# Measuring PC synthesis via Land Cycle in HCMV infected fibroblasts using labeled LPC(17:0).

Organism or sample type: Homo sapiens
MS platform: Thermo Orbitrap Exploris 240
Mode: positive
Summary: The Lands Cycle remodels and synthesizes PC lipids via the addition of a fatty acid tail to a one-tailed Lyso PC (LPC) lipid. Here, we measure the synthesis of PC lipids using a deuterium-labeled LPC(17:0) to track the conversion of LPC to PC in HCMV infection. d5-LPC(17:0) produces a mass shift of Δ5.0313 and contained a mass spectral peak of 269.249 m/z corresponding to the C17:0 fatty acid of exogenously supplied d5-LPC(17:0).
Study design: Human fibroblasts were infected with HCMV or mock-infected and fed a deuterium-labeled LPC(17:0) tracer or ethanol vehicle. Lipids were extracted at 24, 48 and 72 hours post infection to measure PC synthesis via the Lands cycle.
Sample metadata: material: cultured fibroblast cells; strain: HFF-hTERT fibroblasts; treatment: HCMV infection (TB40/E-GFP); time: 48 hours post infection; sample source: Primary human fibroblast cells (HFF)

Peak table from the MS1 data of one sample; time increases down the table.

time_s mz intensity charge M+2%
1004 359.0285 2.5e4 - -
1004 383.1734 2.4e4 - -
1004 641.5465 2.4e4 - -
1004 659.4136 2.4e4 - -
1005 851.7892 4.3e4 - -
1005 908.2588 3.7e4 - -
1005 439.1261 3.0e4 - -
1005 359.3712 2.4e4 - -
1006 573.4919 5.5e4 - -
1006 472.4359 4.9e4 - -
1006 288.2897 4.1e4 - -
1006 399.3376 3.9e4 - -
1006 372.3473 3.5e4 - -
1006 284.1412 3.4e4 - -
1006 966.8481 3.4e4 - -
1006 395.1825 3.1e4 - -
1006 468.3893 2.6e4 - -
1006 427.3686 2.5e4 - -
1006 533.3667 2.8e4 - -
1006 796.7382 2.5e4 - -
1007 325.1410 2.4e4 - -
1010 493.2578 3.3e4 - -
1010 647.2980 2.9e4 - -
1010 489.3403 2.6e4 - -
1011 420.3448 5.9e4 - -
1011 529.4138 5.5e4 - -
1011 882.7605 3.3e4 - -
1011 463.2802 2.9e4 - -
1011 763.4606 2.8e4 - -
1011 686.6194 2.6e4 - -
1011 482.4289 2.6e4 - -
1011 621.4969 2.4e4 - -
1011 978.8488 4.9e4 - -
1011 681.4839 3.6e4 - -
1011 556.4417 3.3e4 - -
1011 973.8989 2.7e4 - -
1012 838.7858 3.6e4 - -
1012 341.1747 3.2e4 - -
1012 541.4473 3.2e4 - -
1012 940.8310 3.0e4 - -
1012 658.5888 3.0e4 - -
1012 880.7454 2.9e4 - -
1012 918.8478 2.8e4 - -
1012 784.7302 2.8e4 - -
1012 617.5451 2.7e4 - -
1012 936.8918 2.6e4 - -
1012 408.2381 3.4e4 - -
1012 647.4584 3.1e4 - -
1012 590.5360 2.6e4 - -
1012 721.4142 2.5e4 - -
1012 947.8825 2.5e4 - -
1013 551.3712 2.4e4 - -
1014 474.3215 4.0e4 - -
1014 489.3033 3.5e4 - -
1014 508.1923 3.4e4 - -
1014 492.3324 3.2e4 - -
1014 428.2794 2.9e4 - -
1014 327.0779 2.6e4 - -
1014 509.4566 2.6e4 - -
1014 395.1824 2.4e4 - -
1015 415.2725 3.8e4 - -
1015 943.8512 2.8e4 - -
1015 824.7696 2.4e4 - -
1016 763.2184 2.4e4 - -
1017 645.5760 2.9e4 - -
1017 261.1485 2.7e4 - -
1017 445.1197 2.6e4 - -
1017 945.8672 2.5e4 - -
1018 217.1070 3.4e4 - -
1018 690.4998 3.3e4 - -
1018 512.3369 3.3e4 - -
1018 468.1686 3.1e4 - -
1018 631.4155 2.5e4 - -
1018 437.3238 2.8e4 - -
1019 555.3507 3.7e4 - -
1019 366.3213 3.2e4 - -
1019 474.2849 3.2e4 - -
1019 383.1733 2.5e4 - -
1019 353.2663 5.7e4 - -
1019 721.4140 3.0e4 - -
1019 305.2686 2.7e4 - -
1020 509.4563 3.3e4 - -
1020 794.4476 3.0e4 - -
1020 758.7243 2.7e4 - -
1020 496.4205 2.5e4 - -
1020 602.5258 2.5e4 - -
1021 242.2478 2.6e4 - -
1021 621.4973 2.4e4 - -
1021 458.1395 2.6e4 - -
1022 541.4469 2.6e4 - -
1023 410.1656 5.5e4 - -
1023 276.1958 2.6e4 - -
1023 762.5571 2.4e4 - -
1023 517.3350 2.9e4 - -
1023 534.4515 2.7e4 - -
1024 312.3261 4.3e4 - -
1024 503.1075 2.8e4 - -
1024 734.3909 2.5e4 - -
1024 786.4942 3.7e4 - -
1024 486.2758 2.7e4 - -
1025 425.1740 2.8e4 - -
1025 281.0511 2.6e4 - -
1025 299.1638 2.5e4 - -
1025 658.5097 2.4e4 - -
1026 464.3005 4.0e4 - -
1026 450.2852 3.9e4 - -
1026 908.2588 3.8e4 - -
1026 425.1360 3.5e4 - -
1026 279.2487 3.3e4 - -
1026 613.5150 3.1e4 - -
1026 614.1801 3.0e4 - -
1026 577.1996 2.8e4 - -
1026 380.3524 5.9e4 - -
1027 878.7289 2.7e4 - -
1028 603.1400 3.9e4 - -
1028 767.4134 3.6e4 - -
1028 420.8851 3.3e4 - -
1028 530.4215 3.1e4 - -
1028 673.6078 3.1e4 - -
1028 280.1624 3.7e4 - -
1028 602.5258 3.2e4 - -
1028 459.1908 3.2e4 - -
1028 313.2737 2.9e4 - -
1028 321.2635 2.8e4 - -
1029 763.7288 4.0e4 - -
1029 428.2795 3.1e4 - -
1029 645.5762 2.8e4 - -
1029 508.3055 2.4e4 - -
1029 327.0781 2.4e4 - -
1030 514.3525 3.4e4 - -
1030 660.5927 2.8e4 - -
1030 349.2590 3.8e4 - -
1030 420.2467 3.5e4 - -
1030 773.2748 2.9e4 - -
1030 799.4031 2.8e4 - -
1030 236.1726 2.7e4 - -
1030 359.0284 2.6e4 - -
1031 968.8634 4.1e4 - -
1031 493.2579 3.6e4 - -
1031 507.3144 2.4e4 - -
1031 666.5724 2.4e4 - -
1031 482.4051 4.4e4 - -
1031 601.4868 3.1e4 - -
1032 685.4357 3.1e4 - -
1032 461.2896 2.8e4 - -
1032 852.7995 2.5e4 - -
1033 973.8990 3.5e4 - -
1033 284.1412 3.1e4 - -
1033 671.1279 2.8e4 - -
1033 909.7846 2.5e4 - -
1033 630.5577 3.5e4 - -
1033 690.4998 3.3e4 - -
1033 341.3051 3.1e4 - -
1033 542.1138 2.5e4 - -
1034 836.2377 3.6e4 - -
1034 979.8529 3.5e4 - -
1034 590.5359 2.7e4 - -
1035 517.1421 3.5e4 - -
1035 658.5890 3.0e4 - -
1035 600.4678 2.7e4 - -
1035 458.1395 2.6e4 - -
1035 230.2480 2.5e4 - -
1036 945.8671 2.9e4 - -
1036 309.2061 2.9e4 - -
1036 502.3164 2.4e4 - -
1036 701.2536 4.2e4 - -
1036 681.4838 3.2e4 - -
1036 556.4419 3.0e4 - -
1036 352.3057 2.8e4 - -
1036 525.1236 2.8e4 - -
1036 261.1486 2.8e4 - -
1036 383.1734 2.6e4 - -
1037 849.7736 4.5e4 - -
1037 359.0285 3.1e4 - -
1037 360.2076 2.9e4 - -
1037 722.5276 2.8e4 - -
1037 943.8519 2.8e4 - -
1038 295.1903 5.0e4 - -
1038 325.1411 2.9e4 - -
1038 878.7291 2.4e4 - -
1038 449.2728 4.6e4 - -
1038 276.1957 3.0e4 - -
1038 824.7700 2.6e4 - -
1039 895.7583 2.8e4 - -
1040 412.1886 5.7e4 - -
1040 763.2186 2.9e4 - -
1040 540.3315 2.5e4 - -
1040 979.8524 2.8e4 - -
1040 458.1395 2.5e4 - -
1041 658.5887 2.9e4 - -
1041 748.5414 2.9e4 - -
1041 321.2635 2.9e4 - -
1041 394.1782 4.7e4 - -
1041 339.1544 4.5e4 - -
1041 752.4008 3.0e4 - -
1041 511.3976 2.8e4 - -
1041 852.7988 2.4e4 - -
1042 642.3426 5.5e4 1 -
1042 408.2382 3.3e4 - -
1042 514.3527 2.6e4 - -
1043 661.4925 4.1e4 - -
1043 966.8491 4.1e4 - -
1043 690.5000 3.5e4 - -
1043 427.3688 2.8e4 - -
1043 689.1991 2.7e4 - -
1043 542.1142 2.6e4 - -
1043 518.2231 2.5e4 - -
1043 585.4834 4.7e4 - -
1043 360.3237 3.7e4 - -
1043 593.4661 3.5e4 - -
1043 474.2849 3.5e4 - -
1043 544.4570 2.8e4 - -
1043 721.4144 2.7e4 - -
1043 507.3146 2.6e4 - -
1043 281.0511 2.5e4 - -
1043 305.2686 2.4e4 - -
1044 768.4141 3.1e4 - -
1045 744.4472 3.2e4 - -
1045 645.5762 3.1e4 - -
1045 419.1409 3.0e4 - -
1045 364.1602 3.3e4 - -
1045 486.2755 3.0e4 - -
1045 450.2124 2.9e4 - -
1047 489.3403 3.2e4 - -
1047 295.9567 3.0e4 - -
1048 666.3119 3.9e4 - -
1048 908.7766 3.5e4 - -
1048 852.7988 2.7e4 - -
1048 799.4036 2.6e4 - -
1048 490.3163 5.6e4 - -
1048 290.2691 3.6e4 - -
1048 895.7582 3.5e4 - -
1048 721.4142 3.2e4 - -
1048 512.3369 3.0e4 - -
1048 415.2727 2.8e4 - -
1048 468.3893 2.6e4 - -
1048 507.3511 2.5e4 - -
1048 940.8320 2.4e4 - -
1049 512.4155 3.0e4 - -
1050 468.1686 3.8e4 - -
1050 383.1733 3.1e4 - -
1050 511.3975 2.4e4 - -
1050 227.0222 2.4e4 - -
1050 726.3696 5.2e4 - -
1050 480.3954 3.8e4 - -
1050 614.1805 2.7e4 - -
1051 547.1832 2.5e4 - -
1052 379.1307 2.6e4 - -
1052 520.3272 2.5e4 - -
1052 485.1587 4.0e4 - -
1052 673.6077 2.9e4 - -
1053 728.6668 6.2e4 - -
1053 330.3366 4.0e4 - -
1053 352.3057 2.8e4 - -
1053 930.8491 2.8e4 - -
1053 936.8915 2.8e4 - -
1053 518.4492 3.0e4 - -
1053 584.4733 2.9e4 - -
1053 359.3713 2.8e4 - -
1053 217.1070 2.8e4 - -
1053 836.2381 2.8e4 - -
1054 607.4335 4.4e4 - -
1054 838.7856 4.2e4 - -
1054 565.4345 4.0e4 - -
1054 908.8627 3.1e4 - -
1054 276.1957 3.1e4 - -
1054 489.3403 3.1e4 - -
1054 622.4103 2.8e4 - -
1054 518.2227 2.6e4 - -
1054 559.4248 2.4e4 - -
1055 548.3945 5.8e4 - -
1055 579.2717 4.8e4 - -
1055 576.4175 4.6e4 - -
1055 372.3473 3.7e4 - -
1055 645.5764 2.9e4 - -
1055 395.1825 2.9e4 - -
1055 480.3226 4.4e4 - -
1055 534.3423 3.4e4 - -
1055 459.1909 3.3e4 - -
1055 486.2757 3.0e4 - -
1055 908.2585 2.5e4 - -
1056 514.3526 2.8e4 - -
1056 437.3238 2.6e4 - -
1056 600.4677 2.5e4 - -
1057 658.4102 6.1e4 - -
1057 492.3321 3.5e4 - -
1057 359.0285 3.3e4 - -
1057 533.3666 3.3e4 - -
1057 973.8990 2.6e4 - -
1057 466.1448 4.8e4 - -
1057 378.2181 3.9e4 - -
1057 627.2345 3.7e4 - -
1057 517.1422 2.8e4 - -
1058 756.6987 4.9e4 - -
1058 630.5576 4.8e4 - -
1058 702.4001 4.8e4 - -
1058 726.4364 4.4e4 - -
1058 989.9288 4.1e4 - -
1058 970.8780 4.0e4 - -
1058 906.8467 4.0e4 - -
1058 968.8630 3.7e4 - -
1058 641.5468 3.6e4 - -
1058 744.4474 3.5e4 - -
1058 371.3065 2.5e4 - -
1058 894.7544 5.9e4 - -
1058 536.3370 5.5e4 - -
1058 954.8484 4.3e4 - -
1058 945.8671 4.3e4 - -
1058 904.7452 4.0e4 - -
1058 849.7733 4.0e4 - -
1058 420.2466 3.6e4 - -
1058 966.8481 3.4e4 - -
1058 658.5097 3.3e4 - -
1058 461.2895 3.3e4 - -
1058 918.8479 3.2e4 - -
1058 496.4205 3.2e4 - -
1058 647.4582 3.1e4 - -
1058 317.1722 3.0e4 - -
1058 794.4478 2.9e4 - -
1058 658.5891 2.9e4 - -
1058 504.3587 2.8e4 - -
1058 515.3980 2.7e4 - -
1058 309.2060 2.7e4 - -
1058 866.8169 2.7e4 - -
1059 540.4469 4.2e4 - -
1059 660.5925 3.3e4 - -
1059 659.4134 3.0e4 - -
1059 824.7700 3.0e4 - -
1059 425.1362 2.5e4 - -
1060 878.7297 3.1e4 - -
1060 763.2187 2.9e4 - -
1062 360.2075 2.8e4 - -
1063 555.3511 3.5e4 - -
1063 341.3050 3.5e4 - -
1063 489.3035 3.4e4 - -
1063 495.2716 3.3e4 - -
1063 784.7296 2.8e4 - -
1063 575.3201 2.7e4 - -
1063 547.1830 2.6e4 - -
1063 468.1687 2.6e4 - -
1063 593.4660 2.5e4 - -
1064 543.4296 4.8e4 - -
1064 428.2795 3.8e4 - -
1064 773.3663 3.7e4 - -
1064 509.4564 3.1e4 - -
1064 360.3237 3.1e4 - -
1065 511.2802 3.0e4 - -
1065 836.2380 2.6e4 - -
1065 216.9226 2.4e4 - -
1065 527.2054 2.4e4 - -
1065 231.0062 4.7e4 - -
1065 568.2493 3.1e4 - -
1065 504.3591 2.4e4 - -
1066 906.7607 2.7e4 - -
1066 908.7770 2.4e4 - -
1067 321.2635 2.8e4 - -
1067 966.8480 2.4e4 - -
1067 435.2141 2.4e4 - -
1068 313.2738 2.5e4 - -
1068 647.2982 2.4e4 - -
1069 542.1139 3.0e4 - -
1069 762.5579 2.4e4 - -
1069 643.3461 2.4e4 - -
1069 681.4838 3.1e4 - -
1069 496.4205 2.9e4 - -
1069 349.2590 2.9e4 - -
1069 514.3526 2.8e4 - -
1069 285.1538 2.5e4 - -
1070 459.1334 4.1e4 - -
1070 492.3320 3.1e4 - -
1070 541.4470 3.1e4 - -
1070 284.1411 3.0e4 - -
1070 450.2123 2.9e4 - -
1070 908.8635 2.5e4 - -
1070 570.4574 5.1e4 - -
1070 415.2724 3.3e4 - -
1070 236.1726 2.7e4 - -
1070 617.5447 2.5e4 - -
1072 963.9137 4.6e4 - -
1072 518.4495 3.1e4 - -
1072 945.8678 2.7e4 - -
1072 379.1308 2.4e4 - -
1072 443.2986 5.2e4 - -
1072 491.2310 4.7e4 - -
1072 489.3031 3.0e4 - -
1072 556.4419 3.0e4 - -
1072 547.1834 2.9e4 - -
1072 429.2401 2.8e4 - -
1072 824.7696 2.7e4 - -
1073 870.7551 3.5e4 - -
1074 838.7855 3.2e4 - -
1074 359.3713 3.1e4 - -
1074 507.3147 3.0e4 - -
1074 681.4839 3.0e4 - -
1074 317.1723 2.8e4 - -
1074 773.2746 3.1e4 - -
1074 882.7615 2.8e4 - -
1074 658.5094 2.8e4 - -
1074 425.1362 2.8e4 - -
1075 768.4140 3.5e4 - -
